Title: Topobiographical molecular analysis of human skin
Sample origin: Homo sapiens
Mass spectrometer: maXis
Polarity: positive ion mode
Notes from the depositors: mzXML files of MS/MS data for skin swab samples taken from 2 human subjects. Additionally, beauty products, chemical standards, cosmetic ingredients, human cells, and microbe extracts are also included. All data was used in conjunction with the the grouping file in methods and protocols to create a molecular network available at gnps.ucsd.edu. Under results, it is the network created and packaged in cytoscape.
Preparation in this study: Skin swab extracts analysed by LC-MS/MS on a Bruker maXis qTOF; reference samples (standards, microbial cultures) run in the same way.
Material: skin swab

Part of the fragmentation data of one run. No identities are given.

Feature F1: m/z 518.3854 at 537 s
#peak_mz	Intensity
105.031	20.7
177.089	25.2
189.096	10.5
209.120	9.6
221.154	10.1
227.205	10.1
233.113	61.0
234.116	25.2
239.098	11.9
281.814	9.2
293.143	9.2
330.231	9.2
337.150	9.6
377.199	8.7
435.378	10.1
441.807	9.6
457.345	9.2
477.312	20.2
478.311	18.4
481.822	11.0
505.453	8.7
515.353	8.7
515.732	11.0
516.361	11.9
518.387	100.0

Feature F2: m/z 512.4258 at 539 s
#peak_mz	Intensity
99.045	11.7
101.055	8.0
105.071	13.8
113.059	10.9
119.045	5.8
123.079	5.8
129.052	5.6
133.100	6.9
139.079	7.4
165.132	6.6
175.113	9.6
177.089	5.8
193.123	35.5
194.124	6.4
195.134	9.6
209.120	6.9
211.132	100.0
212.135	21.0
213.145	9.8
221.165	6.9
243.946	7.7
455.353	6.4
465.374	9.3
475.363	6.1
480.414	5.8
495.388	8.5
499.246	6.4
507.260	6.1

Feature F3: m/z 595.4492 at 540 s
#peak_mz	Intensity
133.100	10.0
141.113	19.2
142.122	10.4
144.096	10.4
147.117	9.2
161.087	9.6
164.150	9.6
171.094	9.2
173.152	16.7
174.158	9.6
177.107	9.2
203.140	10.0
210.257	9.6
218.163	9.6
255.151	16.2
256.160	10.4
277.170	10.4
279.186	9.2
295.190	15.0
338.099	9.6
365.136	9.6
397.390	13.3
592.421	10.0
592.965	9.6
593.339	13.7
593.504	14.6
593.583	10.8
595.451	100.0

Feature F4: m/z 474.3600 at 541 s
#peak_mz	Intensity
91.051	21.8
175.015	52.5
184.882	18.8
193.026	17.8
217.124	20.8
286.280	19.8
315.170	41.6
316.174	21.8
387.246	20.8
419.215	19.8
455.320	22.8
456.318	21.8
457.331	22.8
472.381	19.8
474.360	100.0

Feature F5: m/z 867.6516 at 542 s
#peak_mz	Intensity
117.090	17.9
135.122	11.8
163.150	12.3
173.152	34.9
174.150	11.3
175.133	21.2
186.135	14.6
214.152	11.8
231.192	23.1
233.175	11.8
233.205	13.2
255.236	11.3
256.229	12.3
289.236	22.6
309.210	11.3
309.279	26.4
310.281	17.5
365.132	19.8
366.134	17.0
383.177	12.3
398.350	11.8
856.130	13.2
864.667	14.1
865.136	17.5
865.624	23.6
865.668	15.1
865.919	24.5
867.654	100.0

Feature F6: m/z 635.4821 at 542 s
#peak_mz	Intensity
129.053	8.3
189.126	7.7
215.119	12.8
241.206	7.4
243.177	10.4
261.199	7.7
283.262	24.9
284.270	12.8
289.147	8.6
290.186	7.4
291.213	11.3
301.221	7.4
356.787	7.7
361.238	10.4
376.208	7.4
424.356	9.2
493.341	8.9
495.362	12.2
614.679	9.5
615.956	8.0
617.453	18.1
626.969	13.6
629.449	12.2
632.037	7.7
632.585	22.0
633.421	17.8
633.476	21.4
635.487	100.0

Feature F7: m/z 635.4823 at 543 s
#peak_mz	Intensity
101.094	3.5
115.111	8.6
117.091	5.8
141.112	4.1
157.119	4.7
173.153	17.8
182.846	3.9
214.170	3.5
283.262	15.5
284.263	4.3
289.235	3.9
291.216	4.1
298.740	4.4
337.107	4.1
347.289	3.7
493.348	5.0
494.351	4.4
503.345	3.7
626.973	15.1
627.483	16.6
627.984	3.6
629.448	12.0
632.510	3.6
632.572	5.6
633.434	10.3
633.489	12.3
633.596	3.9
635.488	100.0

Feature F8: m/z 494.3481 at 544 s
#peak_mz	Intensity
133.100	11.0
177.095	9.2
188.099	11.0
195.133	9.2
233.178	9.2
255.117	14.2
283.164	8.7
284.178	9.2
285.806	9.2
289.140	11.9
321.208	15.1
327.252	10.1
330.256	9.2
349.227	20.6
354.301	11.5
355.280	16.0
365.119	9.2
367.288	10.1
446.323	9.6
449.375	22.9
453.458	11.0
455.305	22.5
459.396	9.2
477.420	9.2
478.393	10.1
491.404	18.8
492.325	21.6
494.352	100.0

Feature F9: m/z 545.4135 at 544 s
#peak_mz	Intensity
99.067	5.0
105.029	6.0
139.074	5.0
147.081	4.6
163.112	8.9
177.117	4.6
195.141	6.7
199.132	5.3
203.035	4.6
213.106	5.5
224.162	5.0
257.194	6.7
261.143	6.7
262.152	7.9
307.273	6.2
308.892	5.3
319.119	4.8
343.218	4.8
426.349	4.8
491.467	5.0
493.850	5.3
504.323	4.6
531.435	4.6
542.362	4.6
543.377	7.7
543.472	3.1
545.417	100.0

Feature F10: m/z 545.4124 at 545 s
#peak_mz	Intensity
95.050	3.7
113.132	2.8
116.084	4.3
133.086	3.0
157.118	3.3
163.112	3.3
165.038	3.0
193.025	2.8
195.094	3.1
197.099	3.1
214.131	3.4
221.153	3.7
225.184	3.0
243.943	2.8
259.169	3.0
261.143	4.8
283.281	3.7
303.098	3.1
336.752	3.3
337.095	3.4
361.186	3.1
370.839	3.0
411.359	3.1
508.340	3.3
543.015	4.2
543.388	5.2
543.417	6.1
545.413	100.0

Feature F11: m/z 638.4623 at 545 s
#peak_mz	Intensity
115.112	11.1
117.087	4.9
157.125	4.0
173.152	11.1
175.131	4.8
231.194	9.6
233.169	4.6
243.169	5.9
289.232	4.9
337.106	3.9
337.210	4.3
387.273	3.8
430.285	4.0
445.310	5.5
544.384	4.0
626.972	25.9
627.477	21.1
627.976	13.6
628.037	4.4
629.453	8.8
629.956	4.8
635.487	100.0
635.987	96.1
636.490	43.8
638.467	82.4

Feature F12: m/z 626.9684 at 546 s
#peak_mz	Intensity
108.079	25.7
115.110	63.8
117.063	23.8
128.109	24.8
147.114	26.7
173.151	97.1
231.194	36.2
233.170	56.2
243.176	44.8
247.146	25.7
269.714	41.9
272.199	26.7
289.233	46.7
309.217	27.6
309.276	30.5
327.757	44.8
336.770	23.8
345.201	29.5
348.283	23.8
356.777	65.7
415.329	30.5
423.366	41.9
473.350	29.5
618.772	23.8
623.444	56.2
624.441	42.8
625.129	55.2
626.974	100.0

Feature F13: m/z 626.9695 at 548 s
#peak_mz	Intensity
115.110	22.8
117.089	17.2
157.123	9.0
173.153	61.4
175.131	15.6
175.153	9.0
185.128	12.2
231.196	14.8
233.170	12.4
243.178	11.6
269.716	25.1
270.217	12.7
283.263	10.6
289.235	23.0
298.741	15.6
299.246	11.1
345.241	9.5
347.277	10.1
356.780	12.4
359.259	9.8
365.136	10.6
411.362	34.1
623.504	9.8
624.498	11.6
624.794	17.5
625.123	20.9
625.455	22.5
626.973	100.0

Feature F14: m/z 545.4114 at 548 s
#peak_mz	Intensity
147.078	5.9
164.112	6.8
188.099	7.4
199.130	5.6
239.240	8.0
241.169	13.1
251.159	5.9
261.145	12.8
278.241	6.5
295.152	5.6
299.258	4.5
306.966	6.8
307.179	6.8
353.344	5.9
365.140	4.7
393.157	6.8
467.408	5.9
479.360	9.2
507.346	5.6
508.349	7.1
509.426	6.2
542.448	5.9
542.849	5.6
543.395	12.5
545.414	100.0

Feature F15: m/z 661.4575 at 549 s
#peak_mz	Intensity
109.065	3.9
133.096	3.5
185.131	3.9
267.187	3.8
271.161	4.2
272.202	3.8
278.709	4.5
281.247	6.2
282.699	3.8
291.228	5.3
295.215	3.8
306.200	3.9
307.266	4.1
309.273	9.8
310.289	7.1
327.254	3.9
365.134	4.5
417.308	4.2
459.356	3.8
468.298	3.9
603.419	3.6
657.487	5.1
657.544	4.8
658.522	8.9
658.589	8.3
659.454	6.2
659.465	6.8
661.460	100.0

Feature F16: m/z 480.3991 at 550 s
#peak_mz	Intensity
93.068	7.2
105.067	6.6
107.964	8.1
108.086	8.1
110.066	7.8
111.042	45.5
112.050	7.5
121.063	7.2
127.073	7.5
133.101	9.4
135.079	8.8
135.110	6.9
141.114	22.3
146.076	11.0
161.097	26.6
179.105	100.0
180.107	19.4
206.126	8.5
219.168	6.9
239.157	6.6
242.167	9.1
264.108	8.1
283.170	11.0
307.294	6.6
394.073	8.8
407.762	7.8
463.412	9.7
477.394	7.5

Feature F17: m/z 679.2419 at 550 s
#peak_mz	Intensity
141.115	2.3
142.118	3.2
147.112	2.9
159.115	2.6
173.129	2.4
222.136	2.3
231.190	2.9
233.181	2.6
244.111	2.3
283.262	9.3
284.263	5.6
307.105	2.7
330.242	2.8
337.106	34.2
338.105	9.2
365.135	100.0
366.137	21.1
367.140	5.2
395.362	3.0
439.193	2.7
477.384	3.7
663.454	6.5
676.503	4.4
676.605	3.8
677.440	2.7
677.489	3.5
677.536	3.0
677.619	2.4

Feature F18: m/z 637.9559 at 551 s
#peak_mz	Intensity
115.110	19.7
117.092	8.8
173.153	16.6
174.155	8.2
175.130	5.0
231.194	14.7
269.716	7.3
295.187	14.9
296.193	9.3
298.742	7.0
349.245	7.7
367.252	6.8
371.265	6.2
405.324	9.6
407.305	5.6
411.359	7.6
429.272	5.7
621.416	7.0
626.976	19.0
627.479	19.7
627.975	10.8
629.450	8.7
629.954	8.1
634.477	5.4
635.485	100.0
635.991	86.7

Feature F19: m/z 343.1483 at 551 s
#peak_mz	Intensity
105.032	25.8
106.037	10.3
107.962	4.8
150.098	4.8
162.983	4.5
163.075	100.0
165.078	8.6
185.098	4.8
301.214	5.0
310.207	4.5
341.266	4.3
341.405	4.8

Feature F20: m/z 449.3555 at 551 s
#peak_mz	Intensity
131.087	5.7
147.129	6.2
149.022	12.4
184.882	5.1
192.941	6.7
204.051	5.9
223.118	5.9
226.954	5.9
239.138	7.3
243.943	5.4
349.182	6.2
365.135	12.1
366.136	5.7
387.356	5.9
387.857	5.7
408.337	5.7
423.153	5.1
429.389	3.5
433.204	4.9
447.289	6.2
447.365	5.4
449.357	100.0

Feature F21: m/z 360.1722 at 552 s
#peak_mz	Intensity
81.883	2.7
105.033	36.2
106.037	3.5
130.124	2.2
163.074	100.0
164.077	17.6
165.080	2.2
249.147	1.5
295.305	1.7
317.264	2.3
317.732	1.5
334.963	1.8
357.241	1.5

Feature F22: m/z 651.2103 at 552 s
#peak_mz	Intensity
97.067	5.7
117.093	5.0
125.055	5.5
141.118	5.7
145.098	6.6
159.115	5.7
183.101	5.3
193.039	5.7
243.146	6.3
277.186	5.5
296.886	5.5
307.149	7.7
307.231	5.3
309.126	5.7
323.295	5.5
326.229	5.9
337.102	100.0
338.107	22.5
346.223	6.8
358.211	7.0
361.239	30.2
362.237	8.8
365.138	5.9
371.239	9.4
379.244	6.6
380.262	5.5
631.513	8.1
649.483	5.3

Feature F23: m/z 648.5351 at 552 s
#peak_mz	Intensity
109.098	5.4
117.096	7.7
141.113	5.9
175.132	7.7
187.149	5.6
207.141	7.5
233.922	5.9
287.166	5.6
297.266	5.4
301.208	5.6
307.172	5.6
307.206	5.9
323.294	8.7
329.191	6.3
337.103	100.0
338.106	23.4
361.230	13.6
365.133	7.0
375.248	6.3
408.272	5.4
409.354	5.4
590.440	5.4
631.512	11.0
645.484	7.7
645.544	6.3
646.469	11.2
646.513	5.6
648.530	14.5

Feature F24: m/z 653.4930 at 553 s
#peak_mz	Intensity
127.120	5.8
149.137	5.8
153.094	5.8
157.100	6.3
167.108	7.1
185.131	7.1
222.092	6.3
226.149	6.3
232.911	6.1
241.156	5.8
268.166	8.2
269.718	6.6
273.203	6.3
276.169	6.1
280.198	6.1
283.262	8.2
307.262	5.8
309.273	6.1
337.102	100.0
338.107	36.6
339.109	9.2
341.162	6.3
377.234	6.1
633.550	7.1
650.468	8.2
650.942	6.3
651.518	9.5
653.492	32.4

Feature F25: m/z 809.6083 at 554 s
#peak_mz	Intensity
115.111	24.0
127.146	11.5
173.154	19.9
175.133	7.4
189.137	8.4
231.195	14.9
234.171	7.8
261.247	7.4
283.167	7.4
283.263	74.7
284.263	18.6
285.269	14.9
309.272	13.5
333.164	7.8
364.272	7.4
365.135	100.0
366.142	15.2
628.523	9.1
760.120	7.8
801.569	8.4
802.265	9.1
806.036	8.1
806.552	10.5
806.606	13.5
807.499	11.5
807.569	8.1
808.022	9.1
809.614	89.8

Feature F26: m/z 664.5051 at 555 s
#peak_mz	Intensity
115.112	9.1
117.093	21.9
149.096	9.5
229.115	8.4
231.196	12.8
243.168	8.8
263.169	9.9
277.217	9.9
289.237	10.6
315.277	9.1
323.199	9.9
337.245	9.1
361.224	8.8
365.132	17.5
385.789	9.1
395.364	10.6
423.374	10.6
495.264	13.5
644.120	9.5
655.996	15.0
656.491	19.0
661.472	21.9
661.526	10.6
662.178	9.5
662.471	18.2
662.610	13.5
662.762	8.8
664.512	100.0

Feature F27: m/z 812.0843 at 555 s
#peak_mz	Intensity
115.112	26.1
117.089	7.3
118.089	8.2
173.118	7.9
173.153	21.6
174.158	10.6
175.133	18.8
211.137	7.3
233.174	23.7
270.214	7.6
283.263	40.7
284.264	27.3
289.230	11.9
308.239	7.3
327.290	7.3
337.267	7.3
365.135	86.9
366.136	23.1
367.147	9.4
372.240	8.2
744.573	9.4
808.581	11.5
808.688	27.3
809.537	7.6
809.610	64.7
810.015	12.5
810.116	80.9
812.091	100.0

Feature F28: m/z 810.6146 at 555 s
#peak_mz	Intensity
109.104	6.5
115.112	20.8
117.091	20.5
173.152	30.5
175.134	10.0
231.197	8.1
237.104	6.7
278.247	6.5
283.263	62.0
284.265	23.2
310.277	10.5
365.135	100.0
366.135	33.7
471.341	6.7
522.454	6.7
575.144	6.5
660.486	6.7
679.454	9.2
801.591	25.1
806.579	16.2
807.268	7.5
807.545	10.0
807.588	18.1
808.542	12.1
808.589	15.1
808.686	66.6
808.952	7.3
810.614	37.8

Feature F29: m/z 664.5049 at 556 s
#peak_mz	Intensity
115.109	9.9
117.089	10.4
173.150	13.6
231.192	3.9
233.176	3.3
283.261	3.7
291.206	3.3
331.209	3.1
362.241	4.7
363.218	3.9
365.140	4.6
419.345	4.7
452.853	3.4
594.519	3.1
655.993	18.6
656.501	6.5
656.995	9.5
658.481	9.5
658.976	3.9
661.456	9.0
661.845	3.5
662.170	7.7
662.467	6.5
662.501	8.6
662.572	7.1
662.825	3.1
664.510	100.0

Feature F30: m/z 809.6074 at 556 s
#peak_mz	Intensity
89.059	5.1
115.111	15.5
117.090	17.2
118.094	5.5
123.098	7.4
149.130	5.3
173.151	12.3
175.131	17.8
232.204	4.9
233.167	11.7
259.204	5.5
261.215	5.7
277.180	5.3
280.241	5.5
283.261	65.2
309.277	7.8
365.135	74.4
366.137	15.3
425.308	4.9
693.487	5.1
735.557	5.1
778.571	5.1
795.561	6.1
801.107	5.9
805.687	6.4
805.907	5.5
807.552	11.2
809.613	100.0

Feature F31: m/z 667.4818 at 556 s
#peak_mz	Intensity
115.110	12.9
117.091	4.7
139.077	4.7
147.119	7.9
149.094	4.5
153.121	6.1
173.153	12.8
175.133	11.1
231.196	7.2
243.175	7.1
289.233	7.9
309.276	9.6
337.098	5.4
365.132	5.2
367.246	5.5
487.335	5.0
631.422	8.9
655.996	10.3
658.476	5.7
659.473	6.6
663.273	4.9
663.561	4.9
664.512	55.5
665.013	100.0
665.136	4.9
665.508	23.7
665.572	5.7
667.491	68.1

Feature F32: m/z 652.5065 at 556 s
#peak_mz	Intensity
115.112	4.1
125.057	4.1
163.111	4.6
168.068	4.1
171.118	4.1
172.055	4.1
173.152	6.0
231.177	4.3
231.195	7.4
232.194	6.7
233.179	4.5
237.150	4.3
269.137	4.1
275.170	4.5
283.266	6.4
284.262	5.9
296.187	4.1
303.240	4.3
308.141	4.3
323.298	5.9
331.305	4.3
337.104	100.0
338.107	22.9
361.241	6.5
362.235	5.3
379.246	6.5
411.357	24.1
649.501	4.5

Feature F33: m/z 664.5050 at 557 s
#peak_mz	Intensity
115.110	11.2
117.090	3.5
151.113	2.1
173.151	10.6
174.152	2.6
175.131	4.6
233.174	1.9
328.257	2.6
365.136	3.9
429.275	1.9
655.996	12.4
656.492	7.2
656.842	2.6
656.994	4.7
657.496	3.3
658.476	7.9
658.974	2.2
660.949	2.1
661.460	3.0
661.506	3.6
662.164	2.6
662.482	2.4
662.542	2.5
664.508	100.0

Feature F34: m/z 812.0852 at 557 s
#peak_mz	Intensity
115.111	25.2
117.091	11.8
145.120	5.5
173.153	23.7
175.133	9.9
223.169	5.3
226.950	5.3
231.193	15.0
233.172	7.4
244.164	5.1
283.263	27.9
284.267	18.2
285.270	7.2
337.104	9.7
365.135	54.8
366.139	11.2
405.321	5.3
499.337	5.9
742.448	5.7
801.111	8.0
801.603	6.8
808.583	6.3
808.680	27.7
809.104	7.0
809.615	82.7
809.993	6.6
810.116	100.0
812.091	70.6

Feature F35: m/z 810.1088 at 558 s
#peak_mz	Intensity
115.111	7.5
117.088	7.0
159.138	4.3
173.153	17.2
174.153	4.1
175.130	5.2
175.157	3.5
231.194	5.1
233.174	4.3
234.172	4.0
283.260	31.2
284.262	7.6
289.238	4.5
311.218	4.5
320.257	3.5
337.105	7.0
365.133	32.6
366.136	9.6
371.244	3.4
499.339	9.5
500.335	5.1
513.373	3.6
544.374	3.7
801.097	3.4
807.065	9.0
807.585	6.4
808.100	5.7
810.115	100.0

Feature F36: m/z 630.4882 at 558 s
#peak_mz	Intensity
105.066	15.0
111.044	17.9
125.135	10.7
215.126	15.4
216.129	8.9
221.136	9.3
255.200	13.2
283.261	100.0
284.268	18.9
299.168	10.0
308.270	8.6
309.850	9.6
316.196	8.6
317.147	9.6
341.266	82.5
342.265	30.7
355.249	8.6
433.351	10.0
451.306	9.3
469.320	12.1
487.325	10.7
494.252	8.6
613.471	26.8
614.467	20.4
615.555	15.0
627.368	11.1
627.485	9.3
628.462	9.3

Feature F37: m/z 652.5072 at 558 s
#peak_mz	Intensity
107.084	3.8
111.079	9.4
133.100	6.4
173.153	15.9
174.156	3.8
175.130	4.0
183.118	3.8
199.147	4.0
201.113	3.8
219.140	3.8
227.241	4.2
231.194	5.2
261.141	4.0
267.153	6.7
283.264	4.0
331.696	4.5
337.103	100.0
338.106	22.7
343.221	4.0
361.236	14.7
365.136	4.0
379.246	13.9
380.254	11.0
408.807	4.0
411.355	4.0
451.361	4.0
555.878	4.3
652.516	7.5

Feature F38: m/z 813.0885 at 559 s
#peak_mz	Intensity
115.076	8.5
115.112	18.4
117.088	18.8
173.152	30.1
174.150	7.1
175.128	5.7
231.193	8.7
233.170	7.3
234.182	8.3
283.259	27.7
284.267	19.4
285.267	7.3
337.106	9.3
351.262	5.7
365.134	33.3
366.138	12.7
371.242	6.9
499.339	19.6
500.345	18.2
609.490	7.1
781.187	6.1
808.789	5.7
809.526	7.3
809.614	68.5
810.113	100.0
810.618	55.8
811.116	29.5
813.095	62.5

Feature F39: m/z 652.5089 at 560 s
#peak_mz	Intensity
111.082	3.7
115.108	5.5
121.063	4.2
123.118	3.9
159.139	4.0
167.105	5.5
172.823	3.7
173.152	10.3
175.131	6.1
179.126	3.7
191.146	4.0
231.193	9.0
283.256	4.8
297.166	5.0
309.266	5.0
323.289	5.8
327.182	4.5
333.295	5.6
337.103	100.0
338.107	16.0
361.237	12.5
377.224	6.4
378.222	3.9
379.246	23.4
380.252	3.9
621.477	5.8
649.487	4.5
652.515	8.6

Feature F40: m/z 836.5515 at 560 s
#peak_mz	Intensity
117.065	13.0
129.050	18.5
133.102	14.0
167.918	12.5
169.095	12.0
226.038	13.5
233.166	14.0
241.027	12.0
261.160	12.0
309.276	43.5
337.108	18.0
362.260	12.0
365.125	12.0
378.020	13.5
415.345	12.0
461.269	12.0
513.517	13.0
525.365	19.5
563.359	12.5
583.276	12.0
649.060	12.5
692.451	12.0
709.419	46.0
717.439	12.0
832.547	12.0
833.598	24.0
834.699	37.5
836.557	100.0

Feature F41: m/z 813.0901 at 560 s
#peak_mz	Intensity
115.110	18.1
173.121	6.2
173.151	30.2
174.137	5.8
174.157	6.6
231.194	13.1
233.173	10.5
283.263	28.8
284.265	25.6
285.262	8.1
289.240	8.5
337.101	14.1
365.136	32.2
366.139	6.4
472.861	8.7
499.336	21.9
500.335	10.1
503.342	7.6
601.589	6.2
705.433	5.6
801.610	7.0
809.138	6.0
809.614	67.2
809.684	15.3
810.114	100.0
810.615	84.3
811.110	46.7
813.096	45.7

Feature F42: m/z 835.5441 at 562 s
#peak_mz	Intensity
93.068	4.6
111.038	4.6
112.042	4.2
117.091	4.4
129.053	4.0
171.118	4.0
184.104	4.4
202.166	4.2
284.879	7.8
293.208	4.2
309.276	16.6
310.276	7.4
311.303	6.9
319.748	4.6
323.177	4.4
327.246	6.3
337.102	4.6
342.265	4.4
533.890	4.6
563.363	4.4
688.439	4.2
710.414	5.2
831.588	5.3
832.593	10.1
832.683	12.6
833.123	6.5
833.602	7.4
835.553	100.0

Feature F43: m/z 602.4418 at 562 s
#peak_mz	Intensity
105.068	3.7
107.048	4.2
109.100	6.7
133.082	5.8
147.085	4.2
149.135	3.6
169.100	4.3
173.090	3.7
183.110	3.6
213.112	3.4
215.145	6.9
247.202	3.9
261.212	4.9
279.227	5.7
293.181	4.0
317.174	6.3
318.178	5.7
319.177	5.7
319.204	3.7
333.226	4.2
365.133	8.1
397.387	5.2
411.361	100.0
412.364	53.0
413.365	17.2
599.457	3.7
600.594	3.7
602.445	23.1

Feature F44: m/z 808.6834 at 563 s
#peak_mz	Intensity
115.110	29.3
117.090	19.2
118.093	13.5
173.153	39.8
175.131	12.3
231.193	44.3
232.201	14.7
233.172	19.5
241.201	13.2
243.175	14.1
269.722	14.4
272.196	13.2
283.262	77.5
284.266	15.6
289.233	19.5
290.241	9.9
298.740	25.4
299.229	13.2
327.758	24.0
328.256	15.3
359.257	13.2
365.136	22.5
387.267	10.8
405.326	13.8
407.302	10.5
801.097	10.5
803.559	12.6
808.684	100.0

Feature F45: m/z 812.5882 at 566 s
#peak_mz	Intensity
115.111	8.1
116.116	5.8
117.091	6.8
173.151	11.0
174.150	4.7
175.132	3.2
199.173	2.5
231.194	9.1
233.176	3.4
269.723	3.5
283.167	2.4
283.261	21.7
284.266	2.6
313.192	3.5
337.111	4.0
347.271	3.3
362.163	3.0
365.131	6.5
425.311	2.5
481.395	3.0
803.578	2.6
808.680	9.1
809.091	3.6
809.612	80.4
809.679	7.9
810.114	100.0
810.617	44.5
812.594	82.1

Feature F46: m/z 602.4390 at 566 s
#peak_mz	Intensity
109.061	14.5
133.086	17.0
141.107	15.2
149.094	20.0
187.059	13.9
197.118	13.3
205.114	14.5
215.137	15.2
249.210	13.3
257.226	15.2
271.232	13.3
280.195	13.3
289.225	13.3
295.186	15.8
309.276	13.3
317.167	100.0
318.169	20.0
319.181	13.9
334.334	13.9
337.111	14.5
365.130	17.6
373.213	17.0
413.378	14.5
472.870	13.3
598.963	14.5
600.420	18.2
600.478	16.4
602.442	88.5

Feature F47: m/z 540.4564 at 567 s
#peak_mz	Intensity
99.042	14.2
101.057	4.7
107.086	4.2
109.069	4.2
133.103	6.5
134.093	4.3
157.099	7.3
166.861	4.5
167.108	4.7
173.156	4.8
175.112	14.2
177.125	4.2
179.105	5.8
181.122	4.3
187.122	5.5
193.120	20.4
194.125	10.0
205.109	7.7
211.131	100.0
212.134	17.7
213.140	4.2
246.122	4.3
282.265	4.2
365.137	4.5
495.375	4.5
522.491	5.2
523.426	6.3
538.423	8.2

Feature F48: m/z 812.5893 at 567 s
#peak_mz	Intensity
115.073	7.4
115.111	21.3
117.089	11.1
173.153	23.4
174.159	5.8
175.133	10.3
231.193	8.2
232.194	6.9
233.171	6.3
270.219	5.9
272.198	4.5
283.264	38.0
284.263	9.3
313.187	5.9
365.128	12.7
385.832	5.1
405.317	4.5
808.683	16.1
808.737	5.3
809.615	91.6
809.693	16.9
809.946	6.7
810.115	100.0
810.304	5.6
810.518	4.8
810.616	56.3
812.594	89.4

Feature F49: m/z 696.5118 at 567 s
#peak_mz	Intensity
109.102	9.4
115.110	17.0
119.083	14.3
141.115	12.8
173.152	11.7
228.129	11.3
255.225	25.7
261.106	9.8
269.721	17.0
270.220	11.7
309.283	18.5
337.108	14.0
337.241	10.6
337.278	9.4
365.283	12.8
381.108	12.1
469.345	9.8
660.506	10.2
679.510	9.8
692.604	10.9
693.024	10.6
693.523	100.0
693.654	11.7
694.031	62.3
694.202	19.6
694.485	17.7
694.532	25.3
696.517	39.2

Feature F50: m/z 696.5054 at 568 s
#peak_mz	Intensity
117.092	7.8
173.150	20.6
174.161	8.5
175.130	9.1
231.191	6.8
233.175	6.0
255.228	6.8
283.263	6.8
299.234	7.9
300.294	10.0
309.276	11.2
311.215	6.2
311.286	6.4
337.108	7.0
395.261	6.0
405.325	5.7
621.434	5.9
685.017	10.4
685.514	10.4
692.525	6.8
692.591	6.8
693.528	100.0
693.612	7.9
694.031	77.0
694.191	11.2
694.530	40.3
694.619	8.9
696.509	56.5

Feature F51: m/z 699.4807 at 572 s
#peak_mz	Intensity
115.111	6.3
117.089	3.9
173.152	4.9
174.155	4.0
231.199	4.1
243.175	3.9
272.192	3.3
301.227	3.0
309.275	12.1
310.281	4.6
311.218	2.8
365.140	2.8
377.233	3.8
445.307	2.7
687.488	5.5
687.997	9.2
688.495	2.5
688.997	4.7
692.894	2.8
695.515	3.3
695.838	3.0
696.008	81.0
696.510	100.0
697.010	68.1
697.512	22.5
699.487	42.9
